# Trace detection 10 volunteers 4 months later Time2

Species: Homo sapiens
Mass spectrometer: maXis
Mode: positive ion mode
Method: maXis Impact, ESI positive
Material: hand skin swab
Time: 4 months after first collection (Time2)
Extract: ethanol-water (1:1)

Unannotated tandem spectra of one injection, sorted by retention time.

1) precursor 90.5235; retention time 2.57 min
78.9997 ... 29; 79.0166 ... 33; 79.8849 ... 5; 82.0229 ... 28; 84.0159 ... 26; 88.0207 ... 100

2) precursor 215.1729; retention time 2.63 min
85.0644 ... 9; 95.0852 ... 9; 114.0902 ... 100; 131.1185 ... 37; 154.1205 ... 41; 155.1048 ... 15; 172.1333 ... 30; 194.1026 ... 10; 198.1522 ... 10; 215.1756 ... 50

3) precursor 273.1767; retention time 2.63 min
100.0748 ... 100; 154.1218 ... 57; 172.1310 ... 30; 197.1295 ... 39; 199.1441 ... 41; 200.1257 ... 25; 215.1360 ... 69; 255.1310 ... 39; 255.1684 ... 23; 273.1790 ... 89

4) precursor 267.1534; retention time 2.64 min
97.0670 ... 14; 184.0867 ... 13; 186.0741 ... 14; 189.0858 ... 13; 217.0888 ... 13; 227.1165 ... 14; 231.0954 ... 13; 236.0752 ... 13; 249.1131 ... 36; 267.1571 ... 100

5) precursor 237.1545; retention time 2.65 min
89.0586 ... 8; 113.0297 ... 10; 139.0316 ... 9; 141.0760 ... 9; 142.0587 ... 9; 143.0472 ... 11; 170.0713 ... 9; 173.1294 ... 10; 218.0723 ... 9; 237.1572 ... 100

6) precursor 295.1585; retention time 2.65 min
110.0096 ... 39; 133.0465 ... 38; 177.1089 ... 31; 191.1139 ... 34; 211.0959 ... 34; 242.0760 ... 32; 253.0858 ... 32; 266.0681 ... 31; 285.0588 ... 34; 295.1567 ... 100

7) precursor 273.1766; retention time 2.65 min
100.0709 ... 20; 117.1052 ... 22; 154.1204 ... 91; 158.9617 ... 19; 172.1324 ... 34; 193.0724 ... 19; 197.1259 ... 26; 215.0713 ... 21; 215.1352 ... 100; 265.0691 ... 20

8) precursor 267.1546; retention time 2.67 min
98.9803 ... 10; 159.0812 ... 9; 195.1187 ... 12; 204.0803 ... 15; 227.0857 ... 10; 248.9583 ... 10; 249.1108 ... 100; 249.1426 ... 13; 250.1103 ... 19; 267.1558 ... 95

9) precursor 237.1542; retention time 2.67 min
93.0696 ... 22; 109.0618 ... 20; 164.0597 ... 19; 172.1318 ... 18; 174.0630 ... 20; 207.1129 ... 24; 217.0723 ... 21; 220.1375 ... 18; 221.1291 ... 35; 237.1562 ... 100

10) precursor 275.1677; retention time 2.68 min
107.0653 ... 42; 166.0872 ... 69; 172.1310 ... 45; 198.1356 ... 46; 215.1375 ... 100; 228.1915 ... 46; 231.1136 ... 92; 243.1733 ... 44; 251.1108 ... 49; 267.1080 ... 78

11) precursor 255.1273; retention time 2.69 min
83.0168 ... 14; 101.0684 ... 9; 181.0535 ... 9; 181.1162 ... 10; 183.1026 ... 9; 195.0977 ... 100; 210.1401 ... 10; 235.1102 ... 10; 248.1019 ... 9; 255.1264 ... 12

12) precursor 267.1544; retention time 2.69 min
161.0933 ... 12; 187.0853 ... 11; 188.0832 ... 11; 219.1054 ... 11; 226.0951 ... 9; 231.1000 ... 14; 249.1116 ... 65; 249.1430 ... 18; 250.1108 ... 11; 267.1573 ... 100

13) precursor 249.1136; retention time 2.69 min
111.0775 ... 9; 157.0860 ... 12; 161.0622 ... 8; 167.1073 ... 11; 175.0943 ... 13; 205.0895 ... 11; 213.1122 ... 23; 227.1020 ... 10; 231.1203 ... 14; 249.1165 ... 100

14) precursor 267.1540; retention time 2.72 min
130.0732 ... 11; 159.0788 ... 10; 187.0747 ... 9; 197.0531 ... 8; 205.0816 ... 13; 221.1191 ... 16; 231.1209 ... 9; 249.1110 ... 81; 250.1073 ... 8; 267.1564 ... 100

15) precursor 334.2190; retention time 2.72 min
183.1430 ... 9; 190.0673 ... 9; 203.0686 ... 8; 215.1261 ... 100; 216.1257 ... 11; 245.1203 ... 9; 253.0101 ... 9; 287.0766 ... 10; 297.1711 ... 9; 316.2065 ... 14

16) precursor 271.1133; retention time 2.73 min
86.0605 ... 13; 103.0884 ... 11; 165.0914 ... 12; 192.1171 ... 7; 202.7909 ... 7; 214.1405 ... 21; 221.0394 ... 7; 255.1135 ... 9; 269.1158 ... 8; 271.1162 ... 100

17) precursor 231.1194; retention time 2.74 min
111.0794 ... 31; 129.0538 ... 30; 129.0900 ... 21; 157.0873 ... 43; 175.0928 ... 23; 187.1238 ... 19; 195.0245 ... 24; 212.0603 ... 22; 213.1144 ... 44; 231.1202 ... 100

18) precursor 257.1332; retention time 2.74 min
91.0183 ... 10; 161.0631 ... 9; 184.8682 ... 11; 197.0773 ... 17; 213.1194 ... 9; 214.1434 ... 10; 230.1563 ... 11; 235.0768 ... 10; 239.1624 ... 10; 257.1348 ... 100

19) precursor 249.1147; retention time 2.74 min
114.0914 ... 33; 145.0204 ... 20; 149.0615 ... 21; 157.0818 ... 25; 204.0758 ... 28; 206.1119 ... 24; 213.1122 ... 67; 231.1199 ... 52; 233.1035 ... 22; 249.1132 ... 100

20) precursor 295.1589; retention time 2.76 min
105.0365 ... 14; 141.0905 ... 23; 208.0970 ... 18; 211.0795 ... 16; 227.0961 ... 14; 274.1313 ... 14; 277.1175 ... 27; 279.1298 ... 22; 293.1404 ... 20; 295.1609 ... 100

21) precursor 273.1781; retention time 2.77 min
86.0600 ... 65; 182.1131 ... 60; 214.1469 ... 80; 215.1200 ... 60; 228.1621 ... 47; 231.0995 ... 47; 249.0248 ... 100; 249.0641 ... 58; 271.1212 ... 80; 273.1775 ... 70

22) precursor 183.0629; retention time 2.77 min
95.0464 ... 34; 123.0441 ... 72; 124.9924 ... 27; 125.0608 ... 21; 140.0430 ... 30; 155.0377 ... 28; 155.0684 ... 85; 159.9666 ... 29; 165.0877 ... 30; 183.0655 ... 100

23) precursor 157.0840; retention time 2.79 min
83.0838 ... 59; 87.0808 ... 15; 93.0745 ... 17; 111.0799 ... 81; 116.9676 ... 15; 129.0858 ... 16; 132.0510 ... 18; 138.0222 ... 15; 155.0606 ... 15; 157.0824 ... 100

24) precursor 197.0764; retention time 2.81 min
101.0224 ... 20; 134.0596 ... 22; 145.0467 ... 23; 151.0399 ... 20; 155.9640 ... 19; 165.1041 ... 21; 173.0641 ... 22; 179.1625 ... 24; 194.0667 ... 21; 197.0753 ... 100

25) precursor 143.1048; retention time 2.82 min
79.0545 ... 13; 83.0826 ... 14; 84.9590 ... 13; 97.0671 ... 11; 97.1014 ... 42; 98.0677 ... 12; 107.0865 ... 21; 125.0954 ... 100; 131.0488 ... 12; 143.1033 ... 83

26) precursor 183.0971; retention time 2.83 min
97.9573 ... 11; 97.9643 ... 11; 115.0019 ... 11; 125.0583 ... 11; 140.0025 ... 18; 140.9851 ... 12; 142.9796 ... 11; 149.0432 ... 11; 160.0705 ... 11; 183.0964 ... 100

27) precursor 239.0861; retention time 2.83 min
99.0406 ... 15; 177.1143 ... 10; 192.0957 ... 21; 193.0393 ... 10; 198.0908 ... 10; 203.0629 ... 9; 222.0908 ... 9; 223.0974 ... 12; 232.1258 ... 10; 239.0889 ... 100

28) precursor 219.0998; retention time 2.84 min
99.0873 ... 22; 139.0316 ... 22; 158.0687 ... 34; 160.0732 ... 24; 168.8976 ... 21; 178.9972 ... 23; 183.0917 ... 25; 189.0876 ... 55; 201.1147 ... 23; 219.1005 ... 100

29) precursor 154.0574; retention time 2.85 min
95.0831 ... 17; 109.1242 ... 17; 113.9616 ... 13; 121.0460 ... 13; 127.0350 ... 14; 130.0459 ... 13; 137.0941 ... 14; 141.0524 ... 15; 151.0349 ... 17; 154.0588 ... 100

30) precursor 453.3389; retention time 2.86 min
151.0373 ... 8; 181.0481 ... 8; 209.1641 ... 16; 226.1926 ... 9; 227.0974 ... 10; 227.1284 ... 10; 322.2477 ... 25; 435.3309 ... 28; 451.2520 ... 21; 453.3447 ... 100

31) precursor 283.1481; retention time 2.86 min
123.0415 ... 54; 144.0755 ... 28; 152.0639 ... 27; 167.0695 ... 49; 188.0978 ... 24; 215.0627 ... 35; 227.1736 ... 24; 255.1513 ... 24; 267.1626 ... 42; 283.1519 ... 100

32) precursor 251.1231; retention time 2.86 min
89.0587 ... 16; 95.0850 ... 15; 123.0425 ... 16; 125.0605 ... 15; 130.0413 ... 15; 153.0915 ... 15; 156.0310 ... 16; 212.0455 ... 18; 232.0804 ... 15; 251.1256 ... 100

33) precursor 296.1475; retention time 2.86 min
89.0579 ... 59; 142.0564 ... 61; 146.0984 ... 59; 154.0806 ... 61; 173.0745 ... 63; 177.1196 ... 59; 233.0273 ... 84; 257.0974 ... 63; 257.2452 ... 100; 277.1233 ... 89

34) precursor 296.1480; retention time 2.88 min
89.0607 ... 7; 90.0589 ... 8; 133.0867 ... 9; 165.0965 ... 7; 251.8750 ... 8; 275.0735 ... 8; 275.1138 ... 8; 279.1347 ... 10; 285.6947 ... 8; 296.1485 ... 100

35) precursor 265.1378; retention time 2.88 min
155.1003 ... 10; 168.0479 ... 12; 185.1470 ... 11; 199.0782 ... 10; 212.0469 ... 11; 216.0553 ... 10; 231.1383 ... 10; 243.1054 ... 11; 249.1130 ... 43; 265.1405 ... 100

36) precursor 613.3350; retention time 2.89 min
181.0478 ... 2; 283.1405 ... 2; 312.1143 ... 2; 351.1823 ... 5; 417.1498 ... 2; 452.1915 ... 2; 513.6039 ... 2; 597.2896 ... 2; 611.2809 ... 2; 613.3401 ... 100

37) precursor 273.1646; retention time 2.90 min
152.1059 ... 6; 178.0402 ... 7; 184.0789 ... 7; 208.1427 ... 6; 211.0876 ... 6; 220.1319 ... 6; 242.0949 ... 7; 255.1262 ... 11; 260.1416 ... 8; 273.1677 ... 100

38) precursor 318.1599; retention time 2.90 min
88.0549 ... 56; 89.0630 ... 63; 102.0642 ... 64; 129.0878 ... 57; 133.0870 ... 54; 142.0874 ... 66; 177.1047 ... 100; 263.1290 ... 62; 281.1514 ... 54; 299.1061 ... 55

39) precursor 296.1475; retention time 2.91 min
89.0608 ... 56; 131.0534 ... 34; 165.0659 ... 39; 181.0479 ... 52; 225.0909 ... 54; 237.1134 ... 46; 239.2368 ... 42; 251.1396 ... 39; 279.1348 ... 65; 296.1506 ... 100

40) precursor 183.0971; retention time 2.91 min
101.0245 ... 28; 139.1022 ... 26; 141.9587 ... 43; 147.0421 ... 33; 148.0125 ... 27; 151.0669 ... 42; 162.0244 ... 28; 162.0702 ... 30; 170.0352 ... 29; 183.0997 ... 100

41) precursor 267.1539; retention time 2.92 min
141.0904 ... 2; 153.0597 ... 2; 187.0736 ... 3; 207.0158 ... 2; 231.1386 ... 4; 249.1102 ... 16; 249.1464 ... 3; 250.1081 ... 3; 250.1492 ... 3; 267.1577 ... 100

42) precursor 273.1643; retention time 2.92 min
99.0815 ... 12; 115.0533 ... 13; 133.0523 ... 12; 181.0470 ... 20; 185.0929 ... 12; 210.0306 ... 12; 237.0276 ... 12; 239.1281 ... 14; 241.1575 ... 13; 273.1668 ... 100

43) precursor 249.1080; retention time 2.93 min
117.0860 ... 93; 123.0810 ... 82; 137.0908 ... 92; 151.1109 ... 82; 158.0814 ... 88; 159.0785 ... 83; 187.0720 ... 82; 205.0788 ... 90; 220.1142 ... 82; 237.1134 ... 100

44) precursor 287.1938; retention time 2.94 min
99.0911 ... 13; 100.0754 ... 100; 117.1025 ... 19; 196.1310 ... 14; 213.1599 ... 23; 214.1427 ... 48; 215.1497 ... 8; 269.1889 ... 21; 277.0630 ... 9; 287.1961 ... 64

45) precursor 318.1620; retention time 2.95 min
124.0810 ... 5; 133.0831 ... 7; 159.0917 ... 7; 163.1485 ... 5; 177.0527 ... 7; 177.1116 ... 8; 227.1048 ... 5; 297.0957 ... 5; 312.0684 ... 5; 318.1623 ... 100

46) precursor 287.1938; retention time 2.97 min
99.0899 ... 31; 100.0745 ... 100; 101.0758 ... 21; 137.0620 ... 21; 151.0341 ... 20; 196.1311 ... 33; 213.1593 ... 41; 214.1412 ... 75; 269.1877 ... 27; 287.1971 ... 72

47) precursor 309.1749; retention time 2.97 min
110.9762 ... 6; 181.0464 ... 13; 187.0611 ... 7; 210.1084 ... 6; 251.0953 ... 10; 257.0753 ... 7; 277.0676 ... 7; 279.0594 ... 6; 279.1392 ... 7; 309.1769 ... 100

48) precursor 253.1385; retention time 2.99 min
105.0689 ... 6; 162.9858 ... 5; 163.1027 ... 5; 207.0895 ... 5; 217.0735 ... 5; 220.0874 ... 6; 235.0643 ... 5; 237.1500 ... 5; 237.2205 ... 5; 253.1398 ... 100

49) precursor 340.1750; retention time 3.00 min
89.0572 ... 4; 146.0888 ... 4; 163.0712 ... 6; 177.1102 ... 8; 181.0493 ... 6; 221.1448 ... 5; 286.1488 ... 6; 291.1531 ... 6; 329.6926 ... 4; 340.1773 ... 100

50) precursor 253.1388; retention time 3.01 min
95.0860 ... 8; 149.0953 ... 8; 195.1523 ... 8; 197.1257 ... 8; 207.1503 ... 8; 208.1024 ... 12; 219.0847 ... 8; 242.0854 ... 8; 248.1929 ... 11; 253.1409 ... 100

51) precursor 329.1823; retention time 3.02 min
89.0591 ... 47; 114.0902 ... 100; 115.0932 ... 36; 133.0882 ... 32; 134.0896 ... 31; 144.0780 ... 39; 188.0990 ... 34; 244.1995 ... 44; 283.1194 ... 32; 329.1813 ... 82

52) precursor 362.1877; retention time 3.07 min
89.0594 ... 5; 133.0847 ... 5; 137.0606 ... 17; 155.0961 ... 6; 160.9923 ... 4; 163.0770 ... 7; 175.0966 ... 5; 177.1107 ... 5; 327.1643 ... 5; 362.1919 ... 100

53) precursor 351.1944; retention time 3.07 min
89.0576 ... 52; 133.0864 ... 60; 144.0766 ... 40; 166.0876 ... 71; 188.1002 ... 66; 221.1339 ... 35; 310.0893 ... 100; 319.0844 ... 51; 332.2344 ... 30; 333.1559 ... 33

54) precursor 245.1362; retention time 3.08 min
97.0997 ... 12; 107.0827 ... 6; 125.0970 ... 16; 171.1026 ... 17; 189.1124 ... 17; 227.0923 ... 6; 227.1281 ... 22; 228.1283 ... 8; 228.1517 ... 4; 245.1376 ... 100

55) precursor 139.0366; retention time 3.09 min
74.9697 ... 4; 93.0775 ... 4; 97.0632 ... 5; 97.9890 ... 5; 111.0393 ... 4; 121.0275 ... 82; 122.0289 ... 12; 125.0162 ... 5; 133.1511 ... 5; 139.0383 ... 100

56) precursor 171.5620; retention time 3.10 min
113.0977 ... 17; 132.0030 ... 40; 139.0272 ... 18; 145.0637 ... 24; 151.0498 ... 19; 155.0611 ... 29; 156.0636 ... 17; 160.0571 ... 79; 168.8617 ... 17; 169.0613 ... 100

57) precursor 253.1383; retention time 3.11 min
123.0860 ... 6; 176.0119 ... 6; 194.9993 ... 6; 209.1176 ... 7; 221.1224 ... 6; 224.0859 ... 6; 229.0919 ... 6; 237.1443 ... 7; 243.0929 ... 6; 253.1417 ... 100

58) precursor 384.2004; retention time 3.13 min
89.0592 ... 11; 122.0653 ... 10; 131.0662 ... 10; 133.0842 ... 15; 155.0995 ... 13; 177.1110 ... 12; 306.1070 ... 14; 347.1004 ... 9; 382.2203 ... 10; 384.2049 ... 100

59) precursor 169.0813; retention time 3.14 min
95.0852 ... 26; 124.0457 ... 23; 125.0612 ... 29; 149.0580 ... 22; 150.0413 ... 22; 151.0733 ... 27; 159.0639 ... 19; 160.0444 ... 22; 167.0845 ... 19; 169.0828 ... 100

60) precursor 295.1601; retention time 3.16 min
99.0816 ... 11; 139.0479 ... 19; 140.0506 ... 17; 181.1609 ... 11; 208.0596 ... 10; 208.1285 ... 10; 209.0685 ... 10; 259.1689 ... 10; 283.1575 ... 10; 295.1621 ... 100

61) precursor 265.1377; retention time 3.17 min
119.0867 ... 8; 173.0574 ... 12; 190.0594 ... 15; 202.0534 ... 8; 203.0719 ... 10; 205.0853 ... 14; 209.1159 ... 9; 217.0862 ... 13; 249.1108 ... 8; 265.1414 ... 100

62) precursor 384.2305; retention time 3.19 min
89.0591 ... 80; 133.0856 ... 96; 155.0974 ... 77; 177.1122 ... 74; 195.1006 ... 40; 196.1297 ... 37; 211.0931 ... 61; 375.1471 ... 38; 382.1919 ... 100; 382.2287 ... 50

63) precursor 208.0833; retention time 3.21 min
97.1031 ... 37; 125.0953 ... 100; 149.0581 ... 27; 153.0192 ... 34; 153.0892 ... 30; 171.0988 ... 47; 176.0251 ... 27; 177.0550 ... 40; 189.1133 ... 77; 208.0848 ... 93

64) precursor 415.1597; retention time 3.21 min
89.0581 ... 36; 133.0840 ... 49; 144.0748 ... 48; 177.1116 ... 38; 209.0467 ... 34; 210.1128 ... 45; 227.0587 ... 62; 245.0696 ... 65; 263.0803 ... 100; 415.1644 ... 51

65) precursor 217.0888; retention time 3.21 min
95.0852 ... 66; 97.0994 ... 57; 120.0332 ... 76; 157.0822 ... 53; 171.1095 ... 55; 183.0274 ... 58; 199.0711 ... 58; 200.1695 ... 63; 207.1907 ... 60; 208.0895 ... 100

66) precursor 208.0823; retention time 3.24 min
141.0454 ... 36; 143.1062 ... 43; 145.1013 ... 37; 151.1108 ... 34; 171.0970 ... 63; 175.0413 ... 44; 189.1116 ... 36; 191.1057 ... 38; 196.0681 ... 37; 208.0819 ... 100

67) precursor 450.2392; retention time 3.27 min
89.0579 ... 12; 133.0838 ... 8; 177.1125 ... 4; 197.1284 ... 4; 207.0979 ... 8; 265.1682 ... 6; 266.1526 ... 4; 267.1254 ... 5; 447.7292 ... 5; 450.2439 ... 100

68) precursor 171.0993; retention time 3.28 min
97.1035 ... 39; 111.0768 ... 34; 113.9882 ... 32; 125.0961 ... 100; 125.9792 ... 35; 129.9823 ... 34; 130.9621 ... 37; 161.0715 ... 44; 163.0899 ... 38; 171.0965 ... 65

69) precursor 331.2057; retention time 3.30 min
114.0914 ... 6; 137.0559 ... 4; 156.1341 ... 5; 169.0497 ... 6; 184.0777 ... 5; 297.1473 ... 6; 299.0717 ... 4; 302.1531 ... 4; 329.2422 ... 6; 331.2091 ... 100

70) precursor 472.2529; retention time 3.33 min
89.0602 ... 10; 124.0797 ... 9; 133.0836 ... 21; 177.1102 ... 10; 199.1239 ... 9; 221.1334 ... 13; 233.0726 ... 11; 243.1514 ... 13; 263.1244 ... 11; 472.2581 ... 100

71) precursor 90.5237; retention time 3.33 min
79.0152 ... 100; 88.0217 ... 71

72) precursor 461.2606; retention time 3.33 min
89.0575 ... 62; 144.0763 ... 61; 181.0486 ... 53; 232.1313 ... 54; 233.0750 ... 100; 249.1441 ... 51; 251.1587 ... 60; 253.1404 ... 86; 459.2380 ... 58; 461.2659 ... 55

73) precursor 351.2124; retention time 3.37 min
86.0981 ... 8; 151.1354 ... 8; 161.1212 ... 10; 181.0504 ... 7; 251.1348 ... 7; 267.0856 ... 8; 341.1120 ... 17; 343.2989 ... 7; 349.1924 ... 8; 351.2166 ... 100

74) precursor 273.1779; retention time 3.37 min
168.1370 ... 30; 186.1531 ... 30; 227.1328 ... 25; 237.1587 ... 69; 239.1281 ... 20; 240.0646 ... 23; 241.0864 ... 30; 252.1057 ... 20; 255.1683 ... 100; 273.1788 ... 55

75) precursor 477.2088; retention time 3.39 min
114.0947 ... 22; 211.0686 ... 20; 223.0731 ... 23; 233.0768 ... 37; 237.0839 ... 28; 238.1000 ... 20; 267.1526 ... 27; 269.1292 ... 19; 279.1360 ... 65; 297.1490 ... 100

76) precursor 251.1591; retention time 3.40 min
117.0883 ... 18; 181.0886 ... 19; 191.0650 ... 20; 199.1206 ... 23; 207.1020 ... 22; 216.1053 ... 19; 217.0777 ... 19; 233.0704 ... 19; 246.1969 ... 25; 251.1608 ... 100

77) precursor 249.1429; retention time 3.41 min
111.0351 ... 6; 133.0593 ... 7; 161.0153 ... 7; 169.1334 ... 7; 185.0930 ... 7; 209.0052 ... 6; 229.0877 ... 8; 235.0983 ... 6; 243.0529 ... 6; 249.1461 ... 100

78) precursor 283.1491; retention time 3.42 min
114.0978 ... 13; 171.1401 ... 13; 188.0644 ... 16; 193.0547 ... 14; 203.1129 ... 14; 226.0984 ... 13; 247.1425 ... 13; 253.0928 ... 13; 263.1163 ... 13; 283.1515 ... 100

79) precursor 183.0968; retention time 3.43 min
75.0593 ... 12; 97.9659 ... 15; 123.0479 ... 21; 137.1311 ... 14; 150.0696 ... 21; 156.1378 ... 27; 160.0572 ... 27; 165.0925 ... 14; 167.1042 ... 14; 183.0992 ... 100

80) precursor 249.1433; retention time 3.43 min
121.0493 ... 11; 148.0294 ... 10; 153.0917 ... 15; 154.0437 ... 10; 169.1074 ... 16; 188.0916 ... 11; 215.0589 ... 10; 227.1234 ... 11; 240.0924 ... 10; 249.1457 ... 100

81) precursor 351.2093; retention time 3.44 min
115.0960 ... 54; 137.0279 ... 52; 161.0909 ... 51; 181.0536 ... 51; 235.0920 ... 100; 277.1039 ... 85; 293.1382 ... 63; 332.1223 ... 73; 349.1595 ... 74; 349.1918 ... 52

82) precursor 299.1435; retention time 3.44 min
109.1057 ... 88; 157.0123 ... 61; 159.0589 ... 66; 187.1756 ... 64; 198.0799 ... 71; 213.0091 ... 69; 240.1109 ... 63; 247.0863 ... 100; 255.3138 ... 65; 257.2387 ... 85

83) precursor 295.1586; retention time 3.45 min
95.0862 ... 22; 121.0252 ... 27; 123.0457 ... 26; 210.0450 ... 25; 217.0746 ... 24; 223.0620 ... 22; 259.1359 ... 35; 277.1551 ... 66; 288.1220 ... 21; 295.1579 ... 100

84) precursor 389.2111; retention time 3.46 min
122.0624 ... 6; 149.0313 ... 7; 167.0700 ... 8; 175.0674 ... 7; 177.0882 ... 6; 225.0432 ... 8; 249.0499 ... 7; 314.1255 ... 7; 331.2129 ... 21; 389.2147 ... 100

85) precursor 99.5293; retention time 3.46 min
74.9369 ... 69; 88.0232 ... 86; 90.1232 ... 55; 91.1103 ... 18; 97.0221 ... 100; 98.0147 ... 32

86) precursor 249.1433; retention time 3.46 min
95.0871 ... 24; 96.0893 ... 21; 175.0415 ... 29; 179.0295 ... 22; 188.0944 ... 23; 198.0520 ... 30; 221.0751 ... 21; 226.0894 ... 22; 228.0749 ... 22; 249.1469 ... 100

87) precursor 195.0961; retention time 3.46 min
113.0575 ... 13; 125.0608 ... 14; 128.0362 ... 14; 139.0343 ... 15; 152.9515 ... 14; 153.0352 ... 15; 177.1359 ... 16; 185.0551 ... 14; 185.0822 ... 13; 195.0945 ... 100

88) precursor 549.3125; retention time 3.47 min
89.0607 ... 62; 133.0871 ... 99; 177.1114 ... 91; 188.1027 ... 56; 210.1152 ... 62; 232.1299 ... 49; 254.1450 ... 68; 305.1368 ... 56; 309.1820 ... 82; 549.3167 ... 100

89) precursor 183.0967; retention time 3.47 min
98.9687 ... 97; 100.0149 ... 89; 123.0811 ... 94; 153.0450 ... 90; 155.1054 ... 100; 156.1389 ... 100; 160.0772 ... 85; 170.9891 ... 86; 172.0657 ... 81; 176.0568 ... 81

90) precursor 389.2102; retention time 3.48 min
133.0868 ... 9; 143.0928 ... 3; 144.0742 ... 4; 159.0790 ... 4; 207.1104 ... 3; 314.1535 ... 3; 331.2049 ... 15; 386.8825 ... 4; 387.2055 ... 5; 389.2137 ... 100

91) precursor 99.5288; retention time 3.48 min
80.9397 ... 58; 88.0250 ... 80; 97.0025 ... 75; 97.0299 ... 100

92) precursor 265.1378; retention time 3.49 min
95.0463 ... 73; 189.1385 ... 77; 194.0447 ... 77; 201.2070 ... 78; 205.1673 ... 85; 223.0472 ... 84; 223.0944 ... 72; 226.0564 ... 74; 243.0869 ... 100; 252.1279 ... 73

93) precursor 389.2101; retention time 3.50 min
102.0683 ... 7; 133.0882 ... 9; 137.0582 ... 10; 151.0620 ... 7; 155.1003 ... 8; 207.0645 ... 9; 329.1200 ... 8; 331.2096 ... 9; 387.2010 ... 11; 389.2148 ... 100

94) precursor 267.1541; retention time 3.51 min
117.0731 ... 16; 161.1339 ... 17; 210.0623 ... 17; 216.0817 ... 17; 226.1342 ... 16; 234.0770 ... 35; 236.0665 ... 20; 246.1030 ... 19; 249.1452 ... 18; 267.1547 ... 100

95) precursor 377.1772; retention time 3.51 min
111.0405 ... 39; 129.0539 ... 37; 168.0144 ... 32; 213.1116 ... 100; 231.1207 ... 31; 251.0892 ... 27; 343.1183 ... 28; 343.2105 ... 36; 343.2510 ... 28; 359.1700 ... 57

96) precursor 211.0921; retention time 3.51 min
105.0364 ... 43; 125.9839 ... 36; 149.0574 ... 100; 165.0691 ... 43; 179.0374 ... 43; 179.0640 ... 45; 179.0853 ... 39; 199.0867 ... 36; 201.0912 ... 74; 211.0928 ... 99

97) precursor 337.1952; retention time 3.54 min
163.0344 ... 20; 265.1833 ... 21; 273.1568 ... 21; 291.1694 ... 25; 309.0526 ... 21; 314.1255 ... 21; 319.1818 ... 36; 335.1821 ... 38; 335.6574 ... 22; 337.2000 ... 100

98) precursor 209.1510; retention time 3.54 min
107.0852 ... 82; 121.1017 ... 74; 136.1209 ... 78; 143.9990 ... 100; 153.0936 ... 99; 163.1386 ... 78; 167.0074 ... 84; 174.0765 ... 72; 176.0674 ... 76; 188.0644 ... 95

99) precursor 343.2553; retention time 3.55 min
100.1124 ... 12; 156.1363 ... 19; 173.1641 ... 31; 173.1882 ... 7; 251.2116 ... 8; 270.2007 ... 7; 287.2303 ... 8; 325.2473 ... 36; 326.2457 ... 18; 343.2601 ... 100

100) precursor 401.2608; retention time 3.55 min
195.1488 ... 12; 196.1326 ... 43; 213.1591 ... 58; 214.1426 ... 100; 215.1469 ... 23; 231.1698 ... 14; 383.2531 ... 18; 384.2609 ... 13; 399.2226 ... 13; 401.2646 ... 78
